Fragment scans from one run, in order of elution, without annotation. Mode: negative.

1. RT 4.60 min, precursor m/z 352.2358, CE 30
ABUNDANT: m/z 352.2363
LOW ABUNDANCE: m/z 61.9881,160.8083,267.2054

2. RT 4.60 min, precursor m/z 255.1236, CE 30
ABUNDANT: m/z 255.2329
LOW ABUNDANCE: m/z 255.1227,255.1616,255.2008

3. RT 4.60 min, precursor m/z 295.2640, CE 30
ABUNDANT: m/z 295.2652
LESS ABUNDANT: m/z 213.1495
LOW ABUNDANCE: m/z 58.6295

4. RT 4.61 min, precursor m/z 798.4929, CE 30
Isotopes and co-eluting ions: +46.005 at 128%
ABUNDANT: m/z 269.2492
LESS ABUNDANT: m/z 86.9094,90.1002,235.1363,295.2657,301.2195,339.7962,795.9292,798.4899

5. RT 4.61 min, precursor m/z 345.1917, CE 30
ABUNDANT: m/z 59.0138
LESS ABUNDANT: m/z 87.0087,113.0608

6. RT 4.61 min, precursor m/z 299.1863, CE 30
ABUNDANT: m/z 59.0138,87.0088,299.1893
LESS ABUNDANT: m/z 67.9234,97.0664,113.0611,217.0028,249.2442,260.8482

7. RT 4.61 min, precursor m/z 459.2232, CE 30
ABUNDANT: m/z 59.0139
LESS ABUNDANT: m/z 85.9930,113.0606,119.0144,143.8932,164.0310,393.7040

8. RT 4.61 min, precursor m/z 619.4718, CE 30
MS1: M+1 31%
ABUNDANT: m/z 351.2326
LESS ABUNDANT: m/z 267.2319
LOW ABUNDANCE: m/z 81.0685,203.2523,352.2369,523.7224,619.4782

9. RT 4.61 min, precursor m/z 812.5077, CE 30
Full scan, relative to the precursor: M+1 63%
ABUNDANT: m/z 281.2504,283.2646,365.1966,812.5175
LESS ABUNDANT: m/z 97.0524,126.0909,313.1799,806.7679

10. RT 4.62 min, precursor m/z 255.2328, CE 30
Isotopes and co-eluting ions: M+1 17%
ABUNDANT: m/z 255.2328
LOW ABUNDANCE: m/z 255.1619,255.2005,255.2871,255.3038

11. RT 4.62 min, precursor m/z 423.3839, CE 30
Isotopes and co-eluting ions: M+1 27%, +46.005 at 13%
ABUNDANT: m/z 423.3851
LOW ABUNDANCE: m/z 57.8901,61.9884,111.0718,342.3082

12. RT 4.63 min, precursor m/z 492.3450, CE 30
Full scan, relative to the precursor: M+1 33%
ABUNDANT: m/z 492.3466
LESS ABUNDANT: m/z 61.9884
LOW ABUNDANCE: m/z 55.0610,59.0139,80.0118,113.1089,446.6790

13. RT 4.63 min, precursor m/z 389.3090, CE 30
ABUNDANT: m/z 59.0138
LOW ABUNDANCE: m/z 59.9759,87.0087,117.6540,151.4560

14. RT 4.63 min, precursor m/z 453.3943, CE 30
ABUNDANT: m/z 453.3982
LOW ABUNDANCE: m/z 61.9885,218.0585,219.2149,435.3851

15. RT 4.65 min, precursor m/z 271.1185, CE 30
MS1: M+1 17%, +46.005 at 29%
ABUNDANT: m/z 271.1170
LESS ABUNDANT: m/z 57.0346,59.0140,87.0087,94.8980,183.1027

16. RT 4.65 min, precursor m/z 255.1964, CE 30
ABUNDANT: m/z 255.2328
LOW ABUNDANCE: m/z 255.1616,255.2006,255.2868,255.3035

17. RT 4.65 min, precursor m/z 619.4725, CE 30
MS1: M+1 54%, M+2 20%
ABUNDANT: m/z 351.2340,352.2364
LESS ABUNDANT: m/z 73.0095,77.9530,224.8667,267.2336,268.2343,281.0155

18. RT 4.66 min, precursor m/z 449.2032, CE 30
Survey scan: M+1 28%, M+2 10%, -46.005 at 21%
ABUNDANT: m/z 159.0847
LESS ABUNDANT: m/z 160.0866
LOW ABUNDANCE: m/z 59.0139,61.9883,88.8668,91.0220,94.9047,111.8744,158.1747,213.1404,221.1650

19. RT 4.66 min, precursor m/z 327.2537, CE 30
ABUNDANT: m/z 59.0139,267.2343,327.2517
LESS ABUNDANT: m/z 55.9677,89.0421,94.9746,103.0401,108.1242,128.8299,171.8823,309.2444

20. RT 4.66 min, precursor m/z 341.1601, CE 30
ABUNDANT: m/z 341.2320
LESS ABUNDANT: m/z 382.1574,472.2020,491.7314,989.2427

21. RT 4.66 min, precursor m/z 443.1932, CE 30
ABUNDANT: m/z 59.0140,113.0611,267.2335
LESS ABUNDANT: m/z 152.9417,378.0149,410.1841,439.1153

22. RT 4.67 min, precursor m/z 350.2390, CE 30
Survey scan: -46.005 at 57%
ABUNDANT: m/z 268.2363
LESS ABUNDANT: m/z 63.0995,239.7970
LOW ABUNDANCE: m/z 87.7382,121.0297,131.2203,210.4871

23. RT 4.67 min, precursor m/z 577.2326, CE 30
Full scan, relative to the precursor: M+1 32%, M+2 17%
ABUNDANT: m/z 493.1401,561.2030
LESS ABUNDANT: m/z 577.2344
LOW ABUNDANCE: m/z 61.9882,241.1566,272.3199,293.0706,357.2202

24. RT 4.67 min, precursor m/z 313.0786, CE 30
ABUNDANT: m/z 91.0219
LESS ABUNDANT: m/z 59.0139
LOW ABUNDANCE: m/z 81.0946,87.0097,256.8935

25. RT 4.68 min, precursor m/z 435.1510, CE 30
ABUNDANT: m/z 435.1525
LESS ABUNDANT: m/z 255.2336
LOW ABUNDANCE: m/z 57.0347,59.0139,113.0608,255.7963,419.1214

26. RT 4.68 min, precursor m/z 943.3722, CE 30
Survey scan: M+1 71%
ABUNDANT: m/z 943.3735
LOW ABUNDANCE: m/z 295.2653,572.2250,850.6188,901.3766

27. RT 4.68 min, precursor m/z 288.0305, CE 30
ABUNDANT: m/z 59.0138
LOW ABUNDANCE: m/z 182.7962,183.9824,185.9651,201.0500,203.9736,227.9731,228.9801,243.7725

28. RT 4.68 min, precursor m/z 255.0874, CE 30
ABUNDANT: m/z 255.2328
LOW ABUNDANCE: m/z 255.1614,255.2017,255.2876,255.3024

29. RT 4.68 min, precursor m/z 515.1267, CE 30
ABUNDANT: m/z 225.0074,293.0703
LOW ABUNDANCE: m/z 59.0138,310.0046,441.7273

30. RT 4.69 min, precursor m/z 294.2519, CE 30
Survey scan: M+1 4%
ABUNDANT: m/z 294.2519
LOW ABUNDANCE: m/z 265.0310

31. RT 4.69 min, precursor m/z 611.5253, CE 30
ABUNDANT: m/z 79.1771,99.9463,110.6109,114.9872

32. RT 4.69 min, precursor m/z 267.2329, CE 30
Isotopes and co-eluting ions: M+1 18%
ABUNDANT: m/z 267.2329
LOW ABUNDANCE: m/z 267.1575,267.3077

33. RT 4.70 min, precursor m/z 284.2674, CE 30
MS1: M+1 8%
ABUNDANT: m/z 284.2678
LOW ABUNDANCE: m/z 51.4684,51.8006,87.0087,88.2837,121.0287

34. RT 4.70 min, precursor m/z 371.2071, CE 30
ABUNDANT: m/z 59.0139,371.2112
LESS ABUNDANT: m/z 68.0131,87.0082,133.0597,143.0713

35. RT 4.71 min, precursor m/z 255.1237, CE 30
ABUNDANT: m/z 255.2329
LOW ABUNDANCE: m/z 255.1617,255.2024,255.2874,255.3033

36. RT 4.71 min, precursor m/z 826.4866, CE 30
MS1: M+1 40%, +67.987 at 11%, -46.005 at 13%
ABUNDANT: m/z 281.2502
LESS ABUNDANT: m/z 106.9326,143.1399,301.2184,674.2559,708.1526

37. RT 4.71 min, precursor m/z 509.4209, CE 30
ABUNDANT: m/z 509.4208
LESS ABUNDANT: m/z 55.3613,59.0141,81.7083,386.2252

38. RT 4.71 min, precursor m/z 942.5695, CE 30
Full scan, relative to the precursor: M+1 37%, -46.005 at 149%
ABUNDANT: m/z 295.2661
LESS ABUNDANT: m/z 103.0763,104.8200

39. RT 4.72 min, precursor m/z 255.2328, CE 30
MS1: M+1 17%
ABUNDANT: m/z 255.2328
LOW ABUNDANCE: m/z 255.1617,255.2018,255.3036

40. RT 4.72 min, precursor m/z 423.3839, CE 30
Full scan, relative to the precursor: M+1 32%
ABUNDANT: m/z 423.3846
LOW ABUNDANCE: m/z 61.9882,93.0391,142.0764

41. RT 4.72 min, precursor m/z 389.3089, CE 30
ABUNDANT: m/z 59.0138
LOW ABUNDANCE: m/z 87.0088,232.1644,300.7492

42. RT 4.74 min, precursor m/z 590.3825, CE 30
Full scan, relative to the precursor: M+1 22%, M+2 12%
ABUNDANT: m/z 143.0714
LESS ABUNDANT: m/z 218.1386,435.1013,464.3165,537.3142
LOW ABUNDANCE: m/z 417.2332

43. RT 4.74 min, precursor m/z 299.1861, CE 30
ABUNDANT: m/z 59.0140,87.0087,217.0041,299.1896
LESS ABUNDANT: m/z 104.0051,155.1058,247.8611,250.0689

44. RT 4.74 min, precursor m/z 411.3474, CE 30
ABUNDANT: m/z 50.3056,50.7514,59.0137,61.3518,73.3451,116.5365,123.4631,134.7832,186.4192

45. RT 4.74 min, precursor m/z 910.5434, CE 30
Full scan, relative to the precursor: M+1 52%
ABUNDANT: m/z 281.2494,836.5063
LESS ABUNDANT: m/z 111.0456,238.0664,406.4668,704.4525,749.8287

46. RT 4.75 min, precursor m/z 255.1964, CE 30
ABUNDANT: m/z 255.2329
LOW ABUNDANCE: m/z 255.1618,255.2014,255.2867,255.3033

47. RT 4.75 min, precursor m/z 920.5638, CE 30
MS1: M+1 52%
ABUNDANT: m/z 301.2173,303.2338,319.2264
LESS ABUNDANT: m/z 142.1544,148.1097,152.9972,168.0431,257.2271,317.2154,340.8231

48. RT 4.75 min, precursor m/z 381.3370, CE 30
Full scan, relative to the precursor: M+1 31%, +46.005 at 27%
ABUNDANT: m/z 381.3406
LOW ABUNDANCE: m/z 56.8959,103.7711,208.5960

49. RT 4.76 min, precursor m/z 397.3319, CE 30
ABUNDANT: m/z 397.3357
LESS ABUNDANT: m/z 59.0139,243.2840

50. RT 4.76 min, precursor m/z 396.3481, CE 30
ABUNDANT: m/z 396.3529
LESS ABUNDANT: m/z 72.9309,130.0873,284.9400

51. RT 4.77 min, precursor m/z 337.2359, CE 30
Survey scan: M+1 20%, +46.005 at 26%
ABUNDANT: m/z 255.2328
LOW ABUNDANCE: m/z 59.0140,132.9744,293.2842,337.2361

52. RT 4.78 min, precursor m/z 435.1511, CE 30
ABUNDANT: m/z 435.1523
LESS ABUNDANT: m/z 255.2341
LOW ABUNDANCE: m/z 354.7970,419.1200

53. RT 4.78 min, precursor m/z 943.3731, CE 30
ABUNDANT: m/z 295.2646
LESS ABUNDANT: m/z 116.8507,183.8704,194.2174,296.2692

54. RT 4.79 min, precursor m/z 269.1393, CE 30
ABUNDANT: m/z 269.2493
LESS ABUNDANT: m/z 269.2125
LOW ABUNDANCE: m/z 268.2375,269.1432,269.1769

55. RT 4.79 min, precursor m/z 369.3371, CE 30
ABUNDANT: m/z 369.3420
LOW ABUNDANCE: m/z 59.0139,87.0084,226.2651,239.1646

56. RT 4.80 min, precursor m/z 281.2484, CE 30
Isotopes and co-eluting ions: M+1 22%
ABUNDANT: m/z 281.2486
LOW ABUNDANCE: m/z 281.1829,281.3301

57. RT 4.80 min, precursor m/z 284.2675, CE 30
ABUNDANT: m/z 284.2677
LOW ABUNDANCE: m/z 59.0141,73.0807

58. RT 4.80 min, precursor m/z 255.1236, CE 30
ABUNDANT: m/z 255.2330
LOW ABUNDANCE: m/z 255.1620,255.2888,255.3031

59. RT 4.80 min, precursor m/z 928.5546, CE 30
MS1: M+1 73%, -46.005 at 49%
ABUNDANT: m/z 281.2487
LESS ABUNDANT: m/z 179.0370,229.0325,319.1541

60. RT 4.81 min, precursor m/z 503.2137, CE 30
ABUNDANT: m/z 503.2139
LESS ABUNDANT: m/z 59.0139
LOW ABUNDANCE: m/z 176.9621,234.2500,309.9345,327.6801,470.2273

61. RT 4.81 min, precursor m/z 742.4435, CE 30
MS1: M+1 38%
ABUNDANT: m/z 100.9340,524.2750,564.3466
LESS ABUNDANT: m/z 111.1071,362.7483,556.4352

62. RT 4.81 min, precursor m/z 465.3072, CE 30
ABUNDANT: m/z 51.0714,59.0141,61.9882,140.0126,426.8622
LESS ABUNDANT: m/z 120.9489,387.8730

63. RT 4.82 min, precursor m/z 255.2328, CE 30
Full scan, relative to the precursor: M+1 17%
ABUNDANT: m/z 255.2330
LOW ABUNDANCE: m/z 255.1621,255.2878,255.3033

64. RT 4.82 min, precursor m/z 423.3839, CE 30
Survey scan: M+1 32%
ABUNDANT: m/z 423.3847
LOW ABUNDANCE: m/z 61.9885,177.0698

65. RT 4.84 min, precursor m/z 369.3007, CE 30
ABUNDANT: m/z 59.0138,75.0085,369.2999

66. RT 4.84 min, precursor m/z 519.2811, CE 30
ABUNDANT: m/z 323.2947
LESS ABUNDANT: m/z 61.9883,92.8834,94.0426,107.0302,127.9047,471.7706

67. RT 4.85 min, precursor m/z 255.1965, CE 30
ABUNDANT: m/z 255.2329
LOW ABUNDANCE: m/z 255.1622,255.2878,255.3030

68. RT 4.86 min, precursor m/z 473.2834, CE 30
ABUNDANT: m/z 473.2821
LESS ABUNDANT: m/z 59.0139
LOW ABUNDANCE: m/z 57.0347,87.0090,406.2109

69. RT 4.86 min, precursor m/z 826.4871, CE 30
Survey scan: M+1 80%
ABUNDANT: m/z 281.2472
LESS ABUNDANT: m/z 89.0161,196.0387,222.2020,239.8713,261.1514,283.2646,301.2215,318.9193,403.0295,606.9813,626.9890

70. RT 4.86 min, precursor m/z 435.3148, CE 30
ABUNDANT: m/z 255.2330
LESS ABUNDANT: m/z 403.1245
LOW ABUNDANCE: m/z 59.0139,61.9882,164.8951,242.1524,351.0555,419.1255

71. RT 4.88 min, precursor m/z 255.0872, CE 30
ABUNDANT: m/z 255.2329
LOW ABUNDANCE: m/z 255.1627,255.1768,255.3036

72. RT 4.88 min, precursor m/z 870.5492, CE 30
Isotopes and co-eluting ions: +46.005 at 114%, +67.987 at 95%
ABUNDANT: m/z 277.2180,279.2328
LESS ABUNDANT: m/z 118.1072,317.2115

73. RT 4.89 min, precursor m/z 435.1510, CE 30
ABUNDANT: m/z 255.2322,403.1255,435.1518
LESS ABUNDANT: m/z 59.0139
LOW ABUNDANCE: m/z 164.8944

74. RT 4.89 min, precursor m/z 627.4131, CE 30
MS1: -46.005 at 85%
ABUNDANT: m/z 255.2318
LESS ABUNDANT: m/z 83.0505,137.0978,181.0876,256.2348,390.1537,464.3149

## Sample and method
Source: Caenorhabditis elegans
Acquired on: Thermo Orbitrap ID-X Tribrid
Sample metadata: material: whole worms (day 1 adults); time: day 1 adult; genotype: wild type; medium: NGM plates with OP50, 51 mM NaCl; method: negative mode lipidomics, C18; chromatography: Reversed phase; Thermo Accucore Vanquish C18+ UHPLC (100 x 2.1mm, 1.5um)
Data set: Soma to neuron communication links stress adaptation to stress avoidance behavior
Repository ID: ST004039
